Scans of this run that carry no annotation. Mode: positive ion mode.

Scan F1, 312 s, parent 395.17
strong (>30%): 103.0391 331.1541 359.1491 377.1607 395.1684
medium (5-30%): 87.0443 271.1323 285.1480 313.1424 341.1387

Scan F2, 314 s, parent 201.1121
strong (>30%): 111.0442 115.0754 201.1121
medium (5-30%): 83.0494 97.0649 129.0547 143.0703 161.0810
weak (<5%): 95.0855 169.0858

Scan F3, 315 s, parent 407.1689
strong (>30%): 389.1598 407.1687
medium (5-30%): 283.1323 297.1480 315.1582 325.1433 343.1545 361.1658 371.1497 389.1205

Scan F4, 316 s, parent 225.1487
strong (>30%): 85.0286 123.1169 207.1382 225.1486
medium (5-30%): 99.0441 107.0856 121.1013 123.0806 149.0963 167.1069

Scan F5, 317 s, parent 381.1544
strong (>30%): 271.1327 317.1384 345.1331 363.1437 381.1521
medium (5-30%): 229.1225 289.1431 299.1275 335.1487 345.1707

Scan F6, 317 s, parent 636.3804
strong (>30%): 89.0599 117.0547
medium (5-30%): 87.0442 133.0861 161.0811 177.1124
weak (<5%): 117.0910 131.0704 619.3549 636.3806

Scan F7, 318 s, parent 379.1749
strong (>30%): 361.1655 379.1743
medium (5-30%): 255.1383 287.1276 297.1477 315.1219 315.1589 333.1333 343.1549 361.1270

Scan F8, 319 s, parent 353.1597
strong (>30%): 243.1379 271.1327 289.1432 317.1382 335.1490 353.1573
medium (5-30%): 201.1272 229.1223 275.1278 307.1539

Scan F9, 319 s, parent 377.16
strong (>30%): 359.1491 377.1582
medium (5-30%): 173.0959 267.1379 271.1324 285.1480 313.1427 331.1540 341.1392 359.1876

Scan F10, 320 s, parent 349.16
strong (>30%): 281.1494
medium (5-30%): 147.0917 331.1545 349.1647
weak (<5%): 243.1379 257.1542 285.1485 303.1592 313.1429 331.1167

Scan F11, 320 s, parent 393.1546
strong (>30%): 375.1438 393.1519
medium (5-30%): 283.1327 287.1275 311.1271 329.1381 329.1746 347.1487 357.1321 375.1818

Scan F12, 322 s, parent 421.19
strong (>30%): 421.1863
medium (5-30%): 297.1486 329.1369 339.1593 357.1331 357.1696 367.1564 385.1681 403.1289 403.1808

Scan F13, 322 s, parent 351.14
strong (>30%): 351.1419
medium (5-30%): 241.1221 259.1318 287.1277 287.1638 305.1382 315.1218 315.1585 333.1324 333.1705

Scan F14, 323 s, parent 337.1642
strong (>30%): 117.0547 319.1538 337.1626
medium (5-30%): 203.1067 255.1380 273.1123 273.1484 291.1588 301.1428 319.1169

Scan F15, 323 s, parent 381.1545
strong (>30%): 271.1328 299.1274 299.1635 317.1381 335.1491 345.1334 345.1702 363.1442 363.1812 381.1514

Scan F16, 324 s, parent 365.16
strong (>30%): 301.1432 347.1493 365.1574
medium (5-30%): 213.1272 241.1220 255.1381 273.1483 283.1328 319.1544 329.1382

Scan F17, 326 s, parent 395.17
strong (>30%): 313.1428 331.1540 359.1493 377.1591 395.1682
medium (5-30%): 229.1224 271.1326 285.1480 317.1390 349.1663

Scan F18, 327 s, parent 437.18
strong (>30%): 103.0390 401.1581 419.1709 437.1795
medium (5-30%): 87.0443 89.0599 119.0855 327.1574 355.1542 373.1631

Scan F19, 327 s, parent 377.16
strong (>30%): 377.1579
medium (5-30%): 157.1016 211.1129 267.1380 285.1479 313.1423 331.1542 341.1383 359.1483 359.1873

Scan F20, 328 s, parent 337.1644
strong (>30%): 319.1541 337.1628
medium (5-30%): 213.1275 255.1376 259.1324 273.1120 273.1483 291.1588 301.1427 319.1171

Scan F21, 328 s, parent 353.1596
strong (>30%): 243.1380 289.1432 317.1383 335.1486 353.1572
medium (5-30%): 201.1280 229.1223 271.1325 275.1282 307.1533

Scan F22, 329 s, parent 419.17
strong (>30%): 419.1684
medium (5-30%): 107.0855 119.0857 309.1479 327.1600 355.1529 373.1629 383.1461 401.1557 401.1975

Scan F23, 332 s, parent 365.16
strong (>30%): 301.1429 347.1489 365.1576
medium (5-30%): 241.1223 255.1377 273.1484 283.1323 319.1539 329.1384 347.1871

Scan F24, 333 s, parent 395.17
strong (>30%): 271.1325 285.1481 313.1426 331.1535 335.1830 359.1490 377.1586 395.1651
medium (5-30%): 173.0967 341.1384

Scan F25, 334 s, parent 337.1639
strong (>30%): 273.1484 319.1541 337.1655
medium (5-30%): 171.1165 231.1384 245.1177 255.1385 291.1588 301.1430 319.1169

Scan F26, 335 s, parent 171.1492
strong (>30%): 89.0710 171.1493
medium (5-30%): 83.0857

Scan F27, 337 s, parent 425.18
strong (>30%): 255.1389 283.1334 301.1426 315.1584 329.1384 343.1544 361.1670 371.1497 389.1617 407.1705

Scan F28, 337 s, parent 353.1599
strong (>30%): 229.1228 243.1383 271.1328 289.1432 307.1537 317.1380 335.1484 353.1571
medium (5-30%): 187.1115 247.1327

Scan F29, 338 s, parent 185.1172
strong (>30%): 107.0856 109.0649 121.1013 149.0963 167.1069
medium (5-30%): 84.9599 93.0700 105.0700 131.0856 139.1118

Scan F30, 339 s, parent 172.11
strong (>30%): 157.0889 172.1122
medium (5-30%): 89.0711 90.0746 148.9771
weak (<5%): 84.0891 89.9401 90.0684 130.9667 131.0729

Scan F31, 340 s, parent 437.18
strong (>30%): 419.1678 437.1751
medium (5-30%): 103.0390 107.0857 119.0858 327.1588 355.1546 373.1655 383.1456 401.1573

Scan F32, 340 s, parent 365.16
strong (>30%): 301.1429 347.1492 365.1574
medium (5-30%): 213.1276 255.1378 283.1325 319.1541 329.1376 329.1754 347.1865

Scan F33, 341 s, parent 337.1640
strong (>30%): 273.1479 301.1427 319.1539 337.1629
medium (5-30%): 119.0855 231.1385 255.1375 259.1330 291.1227 291.1589

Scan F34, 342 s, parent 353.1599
strong (>30%): 229.1225 243.1381 271.1326 289.1430 307.1538 317.1380 335.1484 353.1569
medium (5-30%): 145.1013 187.1119

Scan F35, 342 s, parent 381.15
strong (>30%): 271.1325 299.1274 299.1636 317.1381 345.1325 345.1700 363.1433 363.1812 381.1514
medium (5-30%): 335.1485

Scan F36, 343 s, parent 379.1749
strong (>30%): 315.1584 361.1647 379.1737
medium (5-30%): 255.1386 269.1522 297.1477 301.1432 333.1696 343.1543 361.1262

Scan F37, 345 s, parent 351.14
strong (>30%): 287.1273 287.1632 315.1583 333.1324 333.1696 351.1417
medium (5-30%): 199.1122 269.1529 305.1374 315.1218

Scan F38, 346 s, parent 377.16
strong (>30%): 377.1575
medium (5-30%): 267.1376 271.1320 285.1482 313.1428 331.1540 341.1385 345.1693 359.1487 359.1866

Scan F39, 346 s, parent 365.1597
strong (>30%): 301.1426 347.1489 365.1573
medium (5-30%): 255.1379 283.1324 301.1794 319.1538 329.1377 329.1752 347.1854

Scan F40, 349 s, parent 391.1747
strong (>30%): 149.0235 391.1741
medium (5-30%): 281.1533 299.1634 309.1484 327.1590 345.1700 355.1541 373.1270 373.1641

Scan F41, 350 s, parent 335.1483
strong (>30%): 335.1467
medium (5-30%): 229.1223 243.1379 245.1536 271.1328 271.1638 289.1437 299.1274 317.1383 317.1752

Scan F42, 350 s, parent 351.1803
strong (>30%): 287.1273 287.1638 315.1585 333.1323 333.1695 351.1794
medium (5-30%): 159.1169 259.1331 269.1537 305.1375

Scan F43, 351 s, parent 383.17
strong (>30%): 173.0962 259.1330 273.1483 301.1427 305.1376 319.1537 337.1650 347.1488 365.1599 383.1660

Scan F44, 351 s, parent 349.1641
strong (>30%): 331.1539 349.1634
medium (5-30%): 257.1547 267.1393 267.1736 285.1481 285.1843 303.1590 313.1429 313.1795

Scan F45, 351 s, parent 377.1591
strong (>30%): 377.1579
medium (5-30%): 267.1379 285.1480 295.1317 313.1431 315.1574 331.1537 341.1443 359.1487 359.1860

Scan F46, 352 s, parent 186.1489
strong (>30%): 95.0856 109.1013 119.0856 137.0962 154.1228 186.1490
medium (5-30%): 91.0544 93.0700 134.0965 136.1123

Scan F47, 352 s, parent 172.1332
strong (>30%): 109.1013
medium (5-30%): 83.0857 95.0856 119.0857 137.0963 155.1068
weak (<5%): 81.0701 111.0806 148.9771 172.1336

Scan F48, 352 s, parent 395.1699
strong (>30%): 285.1479 313.1430 331.1539 359.1489 377.1591 395.1674
medium (5-30%): 257.1533 271.1326 317.1380 349.1653

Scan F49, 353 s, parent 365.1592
strong (>30%): 301.1427 347.1486 365.1570
medium (5-30%): 255.1374 273.1480 301.1792 319.1539 329.1377 329.1747 347.1858

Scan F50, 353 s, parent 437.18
strong (>30%): 157.1016 309.1477 313.1422 327.1587 355.1538 373.1650 391.1784 401.1536 401.1983 419.1620

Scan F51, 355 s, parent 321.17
strong (>30%): 303.1585 321.1685
medium (5-30%): 229.1227 244.1621 257.1174 257.1531 275.1316 275.1627 285.1480 303.1219

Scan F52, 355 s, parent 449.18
strong (>30%): 107.0855 145.1015 203.1061 367.1537 385.1619 385.2038 413.1566 413.1981 431.1660 431.2089

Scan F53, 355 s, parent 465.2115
strong (>30%): 93.0699 95.0855 107.0855 121.1014 159.0808 159.1169 401.1591 429.1920 447.1592 447.2081

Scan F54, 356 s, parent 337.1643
strong (>30%): 273.1484 319.1533 337.1628
medium (5-30%): 185.1327 231.1370 245.1537 255.1377 259.1335 291.1588 301.1429

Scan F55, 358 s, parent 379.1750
strong (>30%): 315.1588 361.1655 379.1738
medium (5-30%): 255.1380 269.1536 287.1639 297.1482 333.1699 343.1545 361.1263

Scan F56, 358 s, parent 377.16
strong (>30%): 377.1566
medium (5-30%): 157.1012 225.1272 257.1542 285.1483 313.1427 331.1537 341.1757 359.1479 359.1870

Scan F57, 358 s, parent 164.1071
strong (>30%): 119.0492 164.1072
medium (5-30%): 93.0700 94.0652
weak (<5%): 91.0543 100.0244 109.0647

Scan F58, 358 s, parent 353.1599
strong (>30%): 243.1370 289.1429 317.1378 335.1483 353.1569
medium (5-30%): 187.1124 229.1236 271.1324 307.1533 317.1748

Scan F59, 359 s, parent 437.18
strong (>30%): 109.0650 157.1013 309.1480 327.1583 355.1541 373.1648 391.1727 401.1535 405.1984 419.1642

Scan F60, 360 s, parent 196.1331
strong (>30%): 178.1226 196.1333
medium (5-30%): 150.0914
weak (<5%): 105.0699 107.0855 113.9639 122.0963 133.0646 150.1274 152.1071

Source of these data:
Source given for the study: environmental samples
Acquired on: Q Exactive
Preparation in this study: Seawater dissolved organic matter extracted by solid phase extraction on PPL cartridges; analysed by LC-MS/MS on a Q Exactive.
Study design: Non-targeted LC-MS/MS of dissolved organic matter extracted from coral reef seawater collected during a cruise across several reef sites. The design compares reef water samples from different sites, with system blanks as controls.
This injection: extract: PPL solid phase extraction; setting: coral reef; material: coral reef seawater dissolved organic matter
Project: Coral Reef DOM - HRAMP
Repository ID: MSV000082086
